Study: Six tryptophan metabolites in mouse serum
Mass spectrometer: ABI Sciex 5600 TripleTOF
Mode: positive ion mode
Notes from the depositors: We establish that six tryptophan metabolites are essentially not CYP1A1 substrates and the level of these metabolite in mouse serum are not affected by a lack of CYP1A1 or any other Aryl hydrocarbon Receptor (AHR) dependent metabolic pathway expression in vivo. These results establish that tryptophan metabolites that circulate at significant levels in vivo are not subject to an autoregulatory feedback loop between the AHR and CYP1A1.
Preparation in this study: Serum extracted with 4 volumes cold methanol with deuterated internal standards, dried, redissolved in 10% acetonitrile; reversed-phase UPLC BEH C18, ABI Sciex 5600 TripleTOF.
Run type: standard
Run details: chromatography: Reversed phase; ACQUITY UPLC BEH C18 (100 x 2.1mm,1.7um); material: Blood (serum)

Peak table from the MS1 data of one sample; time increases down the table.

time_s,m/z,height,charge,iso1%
791,650.4361,1.8e3,-,-
791,793.0531,1.8e3,-,-
791,850.5431,1.5e3,-,-
791,339.1622,1.4e3,-,-
794,496.3389,5.4e3,-,-
794,778.5433,4.4e3,2,50
794,818.5956,4.3e3,-,-
794,195.1005,3.0e3,-,-
794,781.0548,2.7e3,-,-
794,778.0481,2.4e3,-,-
794,339.1831,2.3e3,-,-
794,406.7488,2.0e3,-,-
794,788.5287,1.9e3,-,-
794,756.1765,1.7e3,-,-
794,822.5468,1.4e3,-,-
796,880.4756,1.9e3,-,-
798,776.5802,2.4e3,-,-
798,766.5352,2.3e3,-,-
798,384.3703,2.3e3,-,-
798,779.5371,2.0e3,-,-
798,881.4807,1.7e3,-,-
798,480.3066,1.6e3,-,-
798,850.5552,1.5e3,-,-
798,824.5567,1.4e3,-,-
798,518.3188,1.3e3,-,-
801,786.5267,2.8e3,2,109
801,758.1585,2.4e3,-,-
801,122.0959,2.0e3,-,-
801,478.2917,1.5e3,-,-
801,523.3569,1.4e3,-,-
801,785.5197,1.4e3,-,-
803,780.5502,6.3e4,1,51
803,383.3664,4.9e3,-,-
803,756.1504,4.0e3,-,-
803,777.5453,3.0e3,-,-
803,568.3383,2.9e3,-,-
803,796.5281,2.5e3,-,-
803,862.4999,2.1e3,-,-
803,771.6054,2.0e3,-,-
803,820.5270,1.9e3,-,-
